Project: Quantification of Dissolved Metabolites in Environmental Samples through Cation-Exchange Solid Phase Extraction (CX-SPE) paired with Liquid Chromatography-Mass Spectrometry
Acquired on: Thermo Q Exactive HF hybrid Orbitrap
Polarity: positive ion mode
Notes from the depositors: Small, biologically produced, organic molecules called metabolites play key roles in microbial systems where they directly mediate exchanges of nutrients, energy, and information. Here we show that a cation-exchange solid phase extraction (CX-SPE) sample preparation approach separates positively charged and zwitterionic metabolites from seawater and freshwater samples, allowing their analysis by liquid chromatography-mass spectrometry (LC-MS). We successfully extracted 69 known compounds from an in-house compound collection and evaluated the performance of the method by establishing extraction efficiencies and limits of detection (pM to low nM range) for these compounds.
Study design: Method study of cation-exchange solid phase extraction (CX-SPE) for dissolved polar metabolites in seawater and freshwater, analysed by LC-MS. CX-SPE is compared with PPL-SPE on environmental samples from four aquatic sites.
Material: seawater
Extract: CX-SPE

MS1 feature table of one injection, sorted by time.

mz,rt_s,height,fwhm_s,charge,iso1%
272.152,624,1.8e4,12,-,-
68.050,624,1.8e4,34,-,-
243.134,624,1.7e4,14,-,-
229.072,625,1.5e4,20,-,-
157.170,627,2.2e4,122,-,-
203.139,627,2.1e4,13,-,-
121.076,627,2.0e4,175,-,-
133.063,627,2.0e4,5,-,-
158.118,627,1.4e4,12,-,-
131.126,628,1.9e4,101,-,-
532.721,628,1.8e4,8,-,-
475.143,628,1.7e4,8,-,-
275.278,628,1.7e4,12,-,-
205.068,628,1.7e4,15,-,-
233.112,629,2.0e4,49,-,-
369.101,629,2.0e4,14,-,-
212.901,629,1.5e4,12,-,-
89.060,629,1.5e4,7,-,-
445.666,629,1.4e4,7,-,-
136.022,630,6.2e4,35,-,-
314.018,630,3.9e4,116,-,-
304.248,630,1.8e4,11,-,-
103.956,630,1.7e4,360,-,-
403.594,630,1.4e4,7,-,-
351.991,631,2.4e4,57,-,-
452.322,631,1.9e4,58,-,-
179.056,631,1.9e4,20,-,-
209.154,631,1.7e4,14,-,-
154.086,631,1.4e4,7,-,-
111.081,631,1.3e4,9,-,-
106.053,632,4.3e4,7,-,-
178.058,632,2.8e4,32,-,-
218.139,632,1.5e4,12,-,-
256.059,633,6.5e4,133,-,-
340.041,633,1.7e4,11,-,-
615.261,633,1.6e4,8,-,-
469.705,634,3.1e4,101,-,-
250.178,634,1.8e4,29,-,-
229.199,634,1.6e4,12,-,-
540.230,634,1.5e4,9,-,-
315.301,634,1.4e4,7,-,-
430.023,635,2.5e4,178,-,-
135.044,635,1.5e4,37,-,-
105.045,636,7.6e4,9,-,-
173.129,636,1.8e4,18,-,-
148.112,636,1.7e4,13,-,-
131.163,636,1.7e4,7,-,-
97.065,636,1.7e4,6,-,-
84.058,636,1.6e4,13,-,-
240.918,636,1.5e4,12,-,-
166.086,636,1.5e4,17,-,-
678.996,637,1.9e4,86,-,-
515.987,637,1.7e4,6,-,-
412.992,637,1.4e4,8,-,-
150.113,637,1.4e4,5,-,-
352.047,638,3.7e4,138,-,-
475.705,638,2.1e4,34,-,-
157.134,638,1.5e4,11,-,-
353.207,639,2.0e4,25,-,-
203.103,639,1.7e4,26,-,-
249.124,639,1.4e4,9,-,-
105.045,641,7.9e4,14,-,-
127.062,641,2.1e4,9,-,-
234.135,641,2.1e4,13,-,-
82.053,641,1.6e4,7,-,-
218.103,641,1.4e4,7,-,-
127.087,642,9.4e4,9,-,-
117.066,642,9.1e4,9,-,-
128.118,642,8.9e4,6,-,-
100.087,642,8.7e4,7,-,-
154.098,642,8.6e4,7,-,-
144.113,642,7.7e4,6,-,-
116.082,642,7.6e4,7,-,-
151.098,642,7.5e4,9,-,-
138.103,642,7.5e4,8,-,-
252.144,642,7.4e4,63,-,-
142.098,642,7.3e4,7,-,-
140.118,642,7.3e4,4,-,-
130.134,642,7.3e4,4,-,-
226.122,642,7.3e4,112,-,-
141.074,642,7.0e4,4,-,-
139.098,642,6.6e4,7,-,-
137.082,642,6.6e4,9,-,-
168.113,642,6.4e4,9,-,-
169.108,642,6.1e4,7,-,-
117.103,642,5.8e4,9,-,-
152.118,642,5.5e4,9,-,-
99.067,642,5.4e4,6,-,-
155.093,642,5.2e4,7,-,-
181.109,642,4.9e4,7,-,-
381.110,642,4.7e4,5,-,-
156.113,642,4.4e4,7,-,-
179.093,642,4.1e4,7,-,-
123.067,642,4.0e4,8,-,-
141.077,642,4.0e4,11,-,-
157.108,642,3.8e4,6,-,-
127.098,642,3.6e4,9,-,-
170.129,642,3.5e4,8,-,-
116.119,642,3.5e4,5,-,-
154.134,642,3.4e4,7,-,-
